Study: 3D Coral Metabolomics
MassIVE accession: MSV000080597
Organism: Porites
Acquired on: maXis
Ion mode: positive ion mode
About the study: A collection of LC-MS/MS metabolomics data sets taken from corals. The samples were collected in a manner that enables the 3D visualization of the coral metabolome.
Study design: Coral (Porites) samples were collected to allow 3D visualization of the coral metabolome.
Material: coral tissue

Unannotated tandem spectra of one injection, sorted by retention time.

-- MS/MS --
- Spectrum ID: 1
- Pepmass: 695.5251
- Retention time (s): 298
# M/Z  RelativeIntensity
223.9066  0.04
249.1902  0.10
300.1054  0.05
307.8933  0.04
355.1956  0.05
355.2722  1.00
355.7692  0.04
356.2766  0.31
357.2806  0.05
362.7783  0.04
385.1488  0.04
530.8021  0.04
659.4922  0.04
695.5288  0.66

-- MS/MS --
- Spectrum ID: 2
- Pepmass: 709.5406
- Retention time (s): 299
# M/Z  RelativeIntensity
114.9876  0.11
237.1403  0.12
263.2105  0.17
355.2680  0.31
356.2762  0.17
357.2677  0.13
362.7935  0.18
366.2206  0.18
369.2852  0.84
369.3581  0.11
370.2919  0.39
501.9806  0.13
560.0706  0.11
709.5416  1.00

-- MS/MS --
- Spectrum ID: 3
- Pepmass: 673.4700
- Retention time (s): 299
# M/Z  RelativeIntensity
122.0887  0.14
123.0746  0.16
147.0685  0.15
201.1238  0.20
261.9505  0.14
341.2572  1.00
342.2606  0.45
355.2641  0.16
357.3203  0.16
362.7871  0.17
387.2036  0.16
398.0154  0.18
541.3787  0.16
673.4649  0.49

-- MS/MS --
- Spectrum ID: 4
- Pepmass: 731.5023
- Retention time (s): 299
# M/Z  RelativeIntensity
82.9332  0.12
161.0836  0.12
223.1428  0.11
279.9383  0.13
355.2726  0.47
355.8741  0.13
356.2724  0.18
356.8996  0.12
357.8618  0.18
604.7539  0.11
613.0140  0.12
695.5250  1.00
696.5303  0.59
697.5346  0.23

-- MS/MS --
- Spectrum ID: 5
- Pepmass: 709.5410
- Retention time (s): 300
# M/Z  RelativeIntensity
164.9187  0.08
250.2065  0.07
263.2137  0.19
265.2393  0.06
336.0733  0.07
355.2745  0.08
355.7814  0.06
362.2771  0.12
362.7746  0.07
369.2871  0.78
369.3445  0.07
370.2903  0.24
371.2934  0.09
709.5411  1.00

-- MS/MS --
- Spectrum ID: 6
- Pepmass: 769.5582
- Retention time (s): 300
# M/Z  RelativeIntensity
146.0481  0.12
249.1897  0.15
251.1507  0.12
253.1774  0.13
355.2735  0.29
362.2901  0.13
369.2882  0.25
393.8464  0.14
524.1140  0.11
572.7160  0.12
574.6682  0.12
723.5532  1.00
724.5603  0.30
725.5652  0.11

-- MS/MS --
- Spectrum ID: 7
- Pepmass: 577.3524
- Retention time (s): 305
# M/Z  RelativeIntensity
87.0255  0.17
104.0984  0.16
105.0718  0.19
133.0917  0.16
135.1014  0.16
139.0700  0.15
145.1006  0.15
205.1890  0.18
227.1156  0.15
280.2604  1.00
288.9202  0.16
348.7818  0.15
355.2714  0.19
557.3920  0.17

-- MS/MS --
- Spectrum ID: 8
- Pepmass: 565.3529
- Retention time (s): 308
# M/Z  RelativeIntensity
79.0401  0.11
111.1110  0.08
140.9000  0.12
143.0747  0.09
172.0662  0.08
212.2016  0.09
250.0858  0.14
251.1381  0.10
268.1057  0.08
268.2599  1.00
269.2656  0.26
284.1750  0.09
336.7660  0.08
441.3387  0.08

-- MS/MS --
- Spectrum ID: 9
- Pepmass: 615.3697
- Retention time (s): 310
# M/Z  RelativeIntensity
98.0464  0.10
99.0687  0.09
228.9980  0.09
250.1309  0.10
291.8327  0.09
316.2627  0.21
318.2783  1.00
319.2773  0.26
320.2739  0.09
337.1015  0.12
438.9363  0.11
485.1375  0.09
514.5734  0.09
613.3583  0.10

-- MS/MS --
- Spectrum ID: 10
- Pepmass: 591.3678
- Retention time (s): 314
# M/Z  RelativeIntensity
124.1000  0.14
138.1174  0.12
153.0885  0.12
213.1603  0.14
249.1979  0.13
294.2716  1.00
295.2765  0.13
296.2948  0.12
306.8440  0.13
355.2693  0.46
369.2890  0.15
385.9291  0.13
405.1336  0.14
589.4010  0.21

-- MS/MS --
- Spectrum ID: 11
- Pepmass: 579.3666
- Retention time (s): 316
# M/Z  RelativeIntensity
111.1046  0.11
114.0918  0.10
189.1027  0.10
240.1621  0.11
249.1039  0.11
250.0857  0.10
281.9274  0.12
282.2739  1.00
283.2765  0.33
284.2769  0.13
301.9713  0.10
349.1570  0.11
422.8811  0.10
428.1914  0.14

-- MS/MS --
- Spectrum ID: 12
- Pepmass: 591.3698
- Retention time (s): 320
# M/Z  RelativeIntensity
123.1099  0.08
184.0683  0.07
237.2169  0.07
294.2752  1.00
295.1122  0.06
295.2768  0.18
332.2902  0.06
337.0984  0.07
355.2751  0.11
366.7342  0.06
388.7305  0.07
454.9346  0.06
517.3865  0.06
589.4067  0.08
